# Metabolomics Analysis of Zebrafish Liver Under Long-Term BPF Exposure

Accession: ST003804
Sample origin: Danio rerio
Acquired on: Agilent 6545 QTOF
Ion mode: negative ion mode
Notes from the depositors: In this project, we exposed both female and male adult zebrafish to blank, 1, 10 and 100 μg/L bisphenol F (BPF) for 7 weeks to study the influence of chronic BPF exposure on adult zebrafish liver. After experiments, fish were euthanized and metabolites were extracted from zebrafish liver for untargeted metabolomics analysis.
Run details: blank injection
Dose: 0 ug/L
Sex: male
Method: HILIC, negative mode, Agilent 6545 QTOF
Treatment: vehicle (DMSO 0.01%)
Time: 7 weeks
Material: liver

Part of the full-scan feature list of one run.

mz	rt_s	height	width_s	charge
119.0	20	1.2e4	5	-
119.0	24	1.2e4	4	-
119.0	28	1.1e4	4	-
119.0	31	1.1e4	6	-
311.1	38	8.6e2	4	-
237.1	38	5.4e2	4	-
83.0	39	6.5e2	18	-
104.0	41	2.0e3	20	-
208.9	42	7.4e2	16	-
95.0	44	1.6e4	67	-
77.0	45	1.0e3	65	-
171.0	45	6.2e2	18	-
89.0	46	8.9e2	17	-
485.1	46	4.6e2	15	-
414.9	47	5.0e2	12	-
210.9	47	4.3e2	13	-
336.9	48	1.5e3	16	-
96.0	48	8.0e2	65	-
343.1	48	4.8e2	14	-
293.2	48	4.5e2	14	-
173.0	49	3.4e3	16	-
166.1	49	2.7e3	22	-
97.0	49	7.1e2	27	-
169.1	49	7.1e2	16	-
154.9	50	6.2e2	15	-
258.9	51	4.7e2	16	-
143.1	52	5.0e2	6	-
509.3	53	4.2e4	5	1
495.3	53	8.8e2	4	-
865.5	54	1.1e5	5	1
489.3	54	3.2e3	6	1
525.3	54	1.4e3	5	-
465.3	54	1.2e3	5	-
115.1	54	6.0e2	42	-
473.3	55	6.3e3	6	1
328.2	55	4.5e3	3	-
339.2	55	3.9e3	6	1
298.9	55	2.7e3	5	-
747.5	55	2.0e3	11	-
281.2	55	1.9e3	3	-
773.5	55	1.5e3	5	-
481.3	55	1.3e3	6	-
535.3	55	7.3e2	6	-
771.5	55	6.4e2	4	-
279.1	55	5.7e2	6	-
769.5	55	4.9e2	4	-
775.5	55	4.5e2	9	-
87.0	55	4.5e2	34	-
311.2	56	7.7e3	6	1
325.2	56	7.0e3	6	1
265.1	56	2.9e3	6	1
297.2	56	2.8e3	7	-
434.2	56	2.5e3	7	1
321.2	56	2.3e3	7	1
355.3	56	1.2e3	5	1
369.3	56	1.1e3	7	-
388.2	56	9.6e2	6	-
483.3	56	9.1e2	6	-
383.4	56	8.9e2	6	-
315.1	56	7.7e2	6	-
295.1	56	4.6e2	5	-
121.0	56	4.3e2	33	-
327.2	57	2.3e5	4	1
229.1	57	9.4e3	5	1
605.4	57	6.8e3	5	1
719.5	57	3.2e3	5	1
362.2	57	1.7e3	6	-
408.2	57	1.4e3	7	1
386.2	57	1.2e3	7	-
360.2	57	8.8e2	6	-
269.2	57	7.2e2	6	-
497.3	57	6.7e2	6	-
524.3	57	6.5e2	6	-
745.5	57	4.9e2	6	-
878.5	57	4.9e2	4	-
591.4	57	4.8e2	5	-
283.3	58	5.5e4	4	1
834.5	58	1.3e4	5	1
885.6	58	1.2e4	6	1
909.6	58	5.5e3	5	1
309.3	58	2.5e3	6	-
499.3	58	2.1e3	6	1
907.5	58	1.6e3	6	1
332.2	58	1.6e3	6	-
299.3	58	1.5e3	7	-
337.3	58	1.3e3	8	-
305.2	58	1.2e3	6	-
307.3	58	1.1e3	7	-
349.3	58	8.0e2	7	-
832.5	58	7.8e2	5	1
311.3	58	6.7e2	5	-
355.3	58	6.1e2	7	-
354.2	58	5.7e2	6	-
860.5	58	5.4e2	5	-
450.2	58	5.4e2	5	-
693.5	58	4.7e2	4	-
406.2	58	4.3e2	5	-
380.2	58	4.3e2	5	-
255.2	59	1.1e5	7	1
279.2	59	7.8e4	7	1
